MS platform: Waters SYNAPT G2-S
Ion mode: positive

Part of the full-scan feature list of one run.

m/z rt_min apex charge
721.504 1.20 3.3e5 1
663.452 1.20 2.2e5 1
701.408 1.20 8.5e4 -
430.243 1.27 1.0e5 -
133.086 1.35 1.2e5 -
177.112 1.35 5.4e4 -
283.175 1.35 4.4e4 -
119.086 1.35 3.7e4 -
611.356 1.35 1.4e4 -
549.338 1.41 1.7e6 1
505.312 1.41 6.8e5 1
607.380 1.41 9.0e4 -
563.354 1.41 5.4e4 1
385.273 1.41 5.1e4 -
491.296 1.41 1.9e4 -
783.487 1.41 1.9e4 -
485.354 1.41 1.5e4 -
657.486 1.41 1.3e4 -
490.342 1.41 1.2e4 -
643.460 1.41 7.7e3 -
725.443 1.49 3.4e5 1
433.255 1.49 6.3e4 -
165.048 1.49 2.4e4 -
479.281 1.49 2.3e4 -
309.221 1.49 2.1e4 -
739.458 1.49 1.0e4 -
282.278 1.56 4.4e4 -
769.543 1.56 3.0e4 -
389.230 1.56 8.1e3 -
332.331 1.62 2.0e5 1
304.299 1.62 1.0e5 1
284.331 1.62 1.5e4 -
347.221 1.62 1.2e4 -
360.362 1.62 1.1e4 -
833.586 1.70 2.7e5 -
835.600 1.70 1.3e5 -
808.578 1.77 2.1e6 -
842.504 1.77 9.0e4 1
822.530 1.77 7.9e4 -
819.510 1.77 3.9e4 -
758.567 1.85 7.1e5 1
184.074 1.85 5.5e5 1
453.209 1.85 3.8e5 -
541.261 1.85 3.3e5 -
409.183 1.85 2.6e5 -
756.551 1.85 1.4e5 1
476.306 1.85 6.4e4 -
564.357 1.85 5.6e4 -
313.273 1.85 5.4e4 -
608.384 1.85 4.3e4 -
599.501 1.85 4.0e4 1
385.273 1.85 3.7e4 -
133.086 1.85 3.5e4 -
526.328 1.85 3.2e4 -
652.409 1.85 3.0e4 -
125.000 1.85 2.4e4 -
790.539 1.85 2.0e4 1
177.112 1.85 2.0e4 -
696.435 1.85 1.9e4 -
784.494 1.85 1.6e4 -
740.462 1.85 1.4e4 -
754.535 1.85 1.4e4 1
534.294 1.91 2.9e5 1
558.294 1.91 6.8e4 1
562.325 1.91 6.5e4 1
560.308 1.91 5.1e4 1
606.294 1.91 4.9e4 1
582.294 1.91 3.3e4 1
519.325 1.91 2.5e4 -
590.320 1.91 1.3e4 -
532.279 1.91 1.1e4 -
540.247 1.91 9.6e3 -
520.277 1.91 8.4e3 -
564.248 1.91 8.3e3 -
277.104 2.00 1.3e4 -
480.277 2.12 1.4e5 1
462.267 2.12 8.6e4 1
796.523 2.12 5.7e4 1
554.253 2.12 5.3e4 1
592.209 2.12 2.6e4 1
498.287 2.12 2.5e4 1
538.279 2.12 1.7e4 1
576.235 2.12 1.7e4 -
337.252 2.12 1.3e4 -
794.507 2.12 1.2e4 1
497.303 2.12 7.5e3 -
371.227 2.20 4.4e4 -
496.272 2.20 3.9e4 1
432.279 2.20 2.9e4 1
327.201 2.20 2.0e4 -
552.237 2.20 1.6e4 1
478.261 2.20 1.6e4 1
388.253 2.20 1.2e4 1
360.274 2.20 1.0e4 -
460.250 2.20 8.7e3 -
590.194 2.20 8.7e3 -
365.157 2.26 1.2e5 -
541.261 2.26 1.0e5 1
585.287 2.26 8.7e4 1
629.313 2.26 6.1e4 1
321.131 2.26 3.5e4 1
564.357 2.26 3.4e4 1
673.338 2.26 2.8e4 1
608.383 2.26 2.4e4 -
298.096 2.26 8.7e3 -
153.066 2.26 8.7e3 -
136.040 2.26 7.4e3 -
136.062 2.35 6.3e4 -
717.365 2.35 1.9e4 1
761.390 2.35 1.7e4 1
652.409 2.35 1.2e4 -
305.157 2.35 8.0e3 -
740.461 2.35 7.9e3 -
849.442 2.41 1.1e4 -
805.417 2.41 1.0e4 -
373.234 2.55 1.9e4 1
448.341 2.55 1.7e4 1
549.338 2.61 5.6e4 -
505.312 2.61 5.3e4 -
461.286 2.61 4.5e4 -
417.260 2.61 3.4e4 -
528.409 2.61 3.1e4 -
167.093 2.61 1.7e4 1
423.330 2.61 1.4e4 -
593.365 2.70 5.2e4 -
637.391 2.70 4.3e4 -
681.416 2.70 2.8e4 -
616.461 2.70 2.6e4 -
725.442 2.70 2.0e4 -
595.366 2.70 7.6e3 -
426.356 2.76 1.6e4 1
424.340 2.76 1.3e4 1
400.341 2.84 1.2e4 1
462.266 2.99 7.6e5 1
554.253 2.99 2.3e5 1
592.209 2.99 1.4e5 1
480.277 2.99 1.3e5 1
337.252 2.99 7.2e4 1
576.235 2.99 6.2e4 1
538.279 2.99 3.6e4 1
319.242 2.99 2.1e4 1
536.243 2.99 1.5e4 1
209.132 2.99 9.4e3 1
560.260 2.99 8.3e3 1
137.046 3.11 1.5e4 -
568.338 3.25 3.6e5 1
606.294 3.25 1.0e5 1
590.320 3.25 2.2e4 1
550.328 3.25 1.3e4 1
464.280 3.25 7.9e3 -
524.369 3.34 5.1e5 1
544.338 3.34 2.5e5 1
562.325 3.34 1.5e5 1
546.351 3.34 8.4e4 1
582.294 3.34 6.5e4 1
566.320 3.34 1.6e4 -
506.358 3.34 1.4e4 1
526.327 3.34 7.5e3 -
522.353 3.40 3.2e5 1
560.309 3.40 1.1e5 -
542.321 3.40 5.0e4 1
442.351 3.40 1.9e4 1
510.354 3.40 1.4e4 1
504.343 3.40 9.6e3 1
520.338 3.48 5.0e5 1
184.073 3.48 7.6e4 1
136.062 3.48 7.2e4 1
498.287 3.48 1.4e4 1
502.328 3.48 1.2e4 1
496.339 3.54 1.9e6 1
478.328 3.54 5.3e4 1
599.438 3.54 8.0e3 1
494.323 3.60 5.9e4 1
526.291 3.68 4.8e4 1
564.247 3.68 1.3e4 1
502.291 3.75 4.8e4 1
627.532 3.75 7.7e3 1
482.322 3.83 2.8e4 1
540.247 3.83 1.4e4 -
464.312 3.83 8.0e3 1
341.304 3.83 7.7e3 -
480.307 3.89 2.1e4 1
520.273 3.89 1.0e4 -
268.104 3.97 2.2e4 1
478.291 3.97 1.0e4 1
454.292 4.03 4.2e4 1
492.248 4.03 3.0e4 1
313.273 4.03 2.1e4 1
436.281 4.03 1.8e4 1
530.203 4.03 1.5e4 1
227.139 4.03 1.4e4 1
476.274 4.03 1.3e4 1
514.229 4.03 1.0e4 -
534.294 4.09 8.0e5 1
518.320 4.09 2.5e5 1
562.325 4.09 2.0e5 1
558.294 4.09 1.9e5 1
606.294 4.09 1.6e5 1
560.309 4.09 1.5e5 1
582.294 4.09 1.0e5 1
